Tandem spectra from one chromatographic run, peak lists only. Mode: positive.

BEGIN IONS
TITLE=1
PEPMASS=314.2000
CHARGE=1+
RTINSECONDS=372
215.7462 2
256.1216 2
257.1317 3
271.1488 13
272.2030 2
272.2396 2
285.1637 15
296.2928 2
298.1655 3
299.1456 3
299.1786 16
314.2025 100
END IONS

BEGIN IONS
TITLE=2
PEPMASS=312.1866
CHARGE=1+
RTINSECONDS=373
73.0288 3
87.9822 2
93.9905 3
109.1014 3
239.1479 3
269.1326 5
283.1482 6
297.0708 3
297.1360 4
297.1653 6
312.1872 100
END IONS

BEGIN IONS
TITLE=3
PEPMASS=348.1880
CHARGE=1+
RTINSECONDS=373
95.9460 1
209.1208 1
222.1301 1
236.1460 2
264.1740 1
304.2056 2
305.1322 2
319.1513 8
332.1494 1
332.2376 3
333.1642 18
334.1662 1
341.0868 1
348.1896 100
END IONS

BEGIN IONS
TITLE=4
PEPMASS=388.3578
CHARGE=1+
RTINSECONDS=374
55.0487 1
97.9899 1
237.9472 2
261.0797 2
271.7945 2
276.1731 2
283.9385 1
292.0397 2
303.1913 2
316.2064 2
330.2200 2
331.2255 2
353.3725 2
358.2532 6
359.2571 4
372.2682 7
373.1942 8
373.2725 7
374.1965 2
388.3577 100
END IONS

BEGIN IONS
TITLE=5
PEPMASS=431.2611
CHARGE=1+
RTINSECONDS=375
119.0863 5
135.0812 4
402.2234 5
416.2386 17
431.2625 100
END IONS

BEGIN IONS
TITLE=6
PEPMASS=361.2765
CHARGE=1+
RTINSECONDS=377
208.1130 6
220.1134 4
222.1274 19
234.1291 12
236.1440 11
248.1428 18
249.1523 4
262.1586 25
276.1755 10
278.7801 3
290.1902 4
304.2070 6
318.1410 3
318.2217 12
319.1493 3
322.1643 3
332.1499 3
332.2379 11
333.1645 15
345.1628 3
346.1684 6
346.2538 19
347.1817 23
361.2767 100
END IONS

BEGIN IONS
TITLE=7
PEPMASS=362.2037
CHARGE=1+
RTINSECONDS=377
51.0503 1
128.0501 1
146.9462 2
152.8251 1
208.1140 6
222.1292 9
236.1438 5
240.8175 1
248.1448 8
249.1487 3
250.1606 2
262.1603 7
263.1645 3
264.1735 2
276.1758 3
278.1913 1
290.1940 2
305.2112 2
319.1504 9
332.1543 2
332.2420 2
333.1628 12
347.1803 26
348.1853 2
362.2051 100
END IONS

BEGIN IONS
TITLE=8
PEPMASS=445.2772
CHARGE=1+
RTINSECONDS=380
50.9800 4
87.9360 5
167.1300 6
375.3770 6
388.2029 6
416.2379 6
430.2542 12
445.2768 100
END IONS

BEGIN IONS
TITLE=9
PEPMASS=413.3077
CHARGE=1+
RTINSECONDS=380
217.7879 7
278.1447 7
286.1557 7
351.1224 8
366.9873 7
370.2516 8
384.2700 23
398.2841 29
413.3060 100
END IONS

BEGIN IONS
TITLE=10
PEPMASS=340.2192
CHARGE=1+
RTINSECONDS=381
255.1174 1
269.1328 5
270.2729 1
283.1483 11
284.1555 1
297.1627 11
298.1685 2
311.1456 2
311.1794 14
324.1827 2
325.1613 2
325.1961 23
326.1992 2
340.2199 100
END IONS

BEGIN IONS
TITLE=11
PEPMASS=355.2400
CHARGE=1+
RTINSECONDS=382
55.9052 3
84.0518 3
103.0755 17
155.8960 4
257.1328 15
271.1487 6
283.1475 16
297.1624 18
298.1680 5
299.1758 4
311.1791 49
312.1823 24
325.1935 27
326.1982 21
327.2122 6
339.2119 23
340.2140 15
341.2272 4
355.2383 100
END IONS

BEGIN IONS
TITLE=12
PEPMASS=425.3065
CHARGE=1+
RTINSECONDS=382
69.0704 3
362.4223 5
382.2505 7
396.2714 7
410.2847 15
425.3087 100
END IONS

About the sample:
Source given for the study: environmental samples
Acquired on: Q Exactive
Preparation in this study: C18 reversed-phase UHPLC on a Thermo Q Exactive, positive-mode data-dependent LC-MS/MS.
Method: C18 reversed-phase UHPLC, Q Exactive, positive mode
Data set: EMP 500 Metabolomics
